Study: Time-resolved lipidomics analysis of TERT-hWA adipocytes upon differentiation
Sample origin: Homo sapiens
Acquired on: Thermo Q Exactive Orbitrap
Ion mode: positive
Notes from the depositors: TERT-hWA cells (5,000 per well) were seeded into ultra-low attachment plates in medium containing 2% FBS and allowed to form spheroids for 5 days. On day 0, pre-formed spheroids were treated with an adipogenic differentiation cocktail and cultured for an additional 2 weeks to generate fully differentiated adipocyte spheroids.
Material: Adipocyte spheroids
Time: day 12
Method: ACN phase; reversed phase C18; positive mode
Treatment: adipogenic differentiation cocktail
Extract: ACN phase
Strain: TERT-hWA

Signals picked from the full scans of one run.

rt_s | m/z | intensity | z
951 | 470.813 | 3.7e4 | -
954 | 421.889 | 3.6e4 | -
956 | 344.035 | 4.3e4 | -
959 | 455.314 | 5.2e4 | -
959 | 350.218 | 4.8e4 | -
962 | 409.272 | 5.5e4 | -
962 | 626.213 | 4.6e4 | -
962 | 277.178 | 4.6e4 | -
962 | 338.269 | 4.3e4 | -
962 | 300.254 | 4.2e4 | -
962 | 357.204 | 3.9e4 | -
962 | 693.837 | 3.6e4 | -
964 | 276.181 | 4.6e4 | -
964 | 319.285 | 4.2e4 | -
967 | 765.579 | 4.5e4 | -
970 | 268.155 | 6.1e4 | -
970 | 582.863 | 4.1e4 | -
970 | 284.186 | 3.9e4 | -
975 | 572.436 | 4.1e4 | -
975 | 342.301 | 3.5e4 | -
978 | 538.800 | 4.4e4 | -
980 | 286.165 | 3.5e4 | -
983 | 278.132 | 4.5e4 | -
985 | 462.147 | 5.2e4 | -
985 | 495.835 | 4.1e4 | -
988 | 803.544 | 6.2e4 | -
988 | 688.201 | 3.5e4 | -
991 | 322.295 | 4.2e4 | -
991 | 311.220 | 3.9e4 | -
991 | 666.688 | 3.7e4 | -
996 | 647.559 | 7.0e4 | -
996 | 613.184 | 4.2e4 | -
999 | 672.527 | 4.4e4 | -
1001 | 321.241 | 4.1e4 | -
1001 | 286.274 | 4.0e4 | -
1001 | 298.246 | 3.7e4 | -
1001 | 665.461 | 3.7e4 | -
1004 | 276.119 | 4.2e4 | -
1004 | 381.341 | 4.2e4 | -
1004 | 432.919 | 4.2e4 | -
1007 | 693.837 | 3.4e4 | -
1009 | 289.141 | 4.8e4 | -
1012 | 305.252 | 4.8e4 | -
1015 | 954.756 | 4.7e4 | -
1015 | 272.941 | 3.9e4 | -
1015 | 441.211 | 3.8e4 | -
1017 | 920.313 | 1.2e5 | 1
1020 | 322.223 | 4.6e4 | -
1020 | 479.394 | 4.4e4 | -
1020 | 330.264 | 4.2e4 | -
1023 | 688.201 | 4.1e4 | -
1023 | 265.105 | 3.8e4 | -
1025 | 285.169 | 4.2e4 | -
1028 | 316.175 | 5.0e4 | -
1028 | 448.350 | 4.5e4 | -
1028 | 309.284 | 4.2e4 | -
1028 | 283.973 | 3.8e4 | -
1028 | 495.834 | 3.8e4 | -
1031 | 286.202 | 4.9e4 | -
1033 | 402.825 | 4.5e4 | -
1033 | 888.767 | 4.3e4 | -
1033 | 606.788 | 4.1e4 | -
1033 | 378.358 | 3.7e4 | -
1036 | 439.872 | 4.3e4 | -
1036 | 319.284 | 3.9e4 | -
1039 | 820.779 | 5.5e4 | -
1039 | 300.181 | 4.9e4 | -
1039 | 628.194 | 3.8e4 | -
1039 | 379.253 | 3.8e4 | -
1041 | 352.234 | 5.3e4 | -
1041 | 393.288 | 5.3e4 | -
1041 | 272.942 | 4.0e4 | -
1041 | 318.228 | 4.0e4 | -
1041 | 286.165 | 3.9e4 | -
1044 | 353.194 | 4.1e4 | -
1044 | 289.177 | 3.5e4 | -
1047 | 350.218 | 4.6e4 | -
1049 | 694.833 | 9.5e4 | -
1049 | 300.254 | 4.9e4 | -
1049 | 300.114 | 4.2e4 | -
1049 | 613.184 | 3.6e4 | -
1052 | 279.121 | 4.6e4 | -
1052 | 699.797 | 3.6e4 | -
1055 | 321.206 | 5.1e4 | -
1055 | 495.834 | 4.9e4 | -
1055 | 604.791 | 3.9e4 | -
1055 | 344.207 | 3.7e4 | -
1057 | 375.214 | 5.3e4 | -
1057 | 276.181 | 4.8e4 | -
1060 | 462.147 | 4.9e4 | -
1060 | 285.169 | 4.3e4 | -
1060 | 338.232 | 4.1e4 | -
1060 | 703.868 | 3.7e4 | -
1060 | 479.394 | 3.6e4 | -
1065 | 536.878 | 4.3e4 | -
1065 | 538.164 | 4.2e4 | -
1068 | 468.816 | 5.0e4 | -
1068 | 613.184 | 4.4e4 | -
1068 | 326.254 | 4.2e4 | -
1071 | 538.800 | 4.8e4 | -
1071 | 319.285 | 4.1e4 | -
1073 | 336.238 | 4.2e4 | -
1073 | 765.578 | 4.1e4 | -
1073 | 344.035 | 4.1e4 | -
1073 | 855.830 | 4.0e4 | -
1076 | 265.105 | 4.0e4 | -
1076 | 304.212 | 3.9e4 | -
1076 | 369.298 | 3.9e4 | -
1079 | 635.880 | 5.8e4 | -
1079 | 384.348 | 4.2e4 | -
1079 | 291.194 | 4.1e4 | -
1079 | 693.837 | 3.9e4 | -
1079 | 301.163 | 3.8e4 | -
1081 | 285.243 | 4.8e4 | -
1081 | 283.176 | 4.3e4 | -
1081 | 606.788 | 3.9e4 | -
1081 | 406.330 | 3.7e4 | -
1084 | 448.351 | 4.1e4 | -
1086 | 954.756 | 4.6e4 | -
1086 | 288.225 | 4.1e4 | -
1089 | 305.252 | 5.7e4 | -
1089 | 538.164 | 3.8e4 | -
1089 | 289.141 | 3.6e4 | -
1092 | 400.828 | 5.1e4 | -
1092 | 604.867 | 3.8e4 | -
1094 | 468.891 | 5.3e4 | -
1097 | 346.032 | 4.4e4 | -
1097 | 344.186 | 4.1e4 | -
1097 | 357.204 | 4.0e4 | -
1100 | 818.724 | 6.0e4 | -
1100 | 672.526 | 4.5e4 | -
1100 | 274.189 | 4.4e4 | -
1100 | 399.200 | 4.3e4 | -
1102 | 888.767 | 5.1e4 | -
1102 | 536.803 | 4.9e4 | -
1102 | 489.877 | 4.5e4 | -
1105 | 265.105 | 4.3e4 | -
1105 | 286.274 | 4.2e4 | -
1108 | 300.254 | 4.7e4 | -
1108 | 568.325 | 4.3e4 | -
1110 | 792.709 | 7.4e4 | -
1110 | 765.578 | 4.3e4 | -
1113 | 797.664 | 7.3e4 | -
1113 | 279.121 | 4.7e4 | -
1113 | 834.241 | 4.6e4 | -
1113 | 432.919 | 3.9e4 | -
1116 | 838.839 | 1.6e5 | -
1116 | 330.264 | 4.5e4 | -
1116 | 439.872 | 4.3e4 | -
1116 | 369.298 | 3.6e4 | -
1121 | 462.147 | 6.1e4 | -
1121 | 289.141 | 4.3e4 | -
1121 | 321.240 | 4.1e4 | -
1124 | 381.341 | 4.2e4 | -
1124 | 601.472 | 4.0e4 | -
1124 | 341.267 | 4.0e4 | -
1126 | 358.854 | 4.3e4 | -
1126 | 315.150 | 4.0e4 | -
1126 | 318.228 | 4.0e4 | -
1129 | 456.230 | 5.3e4 | -
1129 | 555.177 | 5.3e4 | -
1129 | 368.425 | 4.4e4 | -
1132 | 399.200 | 4.2e4 | -
1134 | 833.242 | 4.8e4 | -
1134 | 339.178 | 3.8e4 | -
1137 | 402.825 | 5.2e4 | -
1137 | 463.131 | 4.0e4 | -
1137 | 457.351 | 4.0e4 | -
1140 | 337.162 | 4.9e4 | -
1142 | 332.916 | 6.2e4 | -
1142 | 392.229 | 5.1e4 | -
1142 | 504.860 | 4.1e4 | -
1142 | 384.348 | 4.0e4 | -
1142 | 279.194 | 3.7e4 | -
1145 | 301.163 | 4.6e4 | -
1145 | 291.157 | 4.5e4 | -
1145 | 305.172 | 3.9e4 | -
1145 | 289.177 | 3.8e4 | -
1148 | 352.103 | 7.0e4 | -
1148 | 693.837 | 4.3e4 | -
1150 | 309.284 | 5.5e4 | -
1150 | 300.254 | 5.4e4 | -
1150 | 265.105 | 4.3e4 | -
1150 | 353.194 | 4.2e4 | -
1150 | 357.204 | 4.2e4 | -
1153 | 344.035 | 4.7e4 | -
1153 | 253.105 | 4.3e4 | -
1153 | 322.223 | 4.1e4 | -
1156 | 304.212 | 4.8e4 | -
1156 | 568.325 | 3.6e4 | -
1158 | 264.929 | 8.6e4 | -
1158 | 1032.774 | 5.7e4 | -
1158 | 441.211 | 5.4e4 | -
1158 | 300.114 | 4.9e4 | -
1158 | 291.193 | 4.3e4 | -
1158 | 341.267 | 4.1e4 | -
1158 | 631.809 | 3.9e4 | -
1161 | 298.246 | 4.3e4 | -
1161 | 273.139 | 3.8e4 | -
1164 | 402.825 | 4.5e4 | -
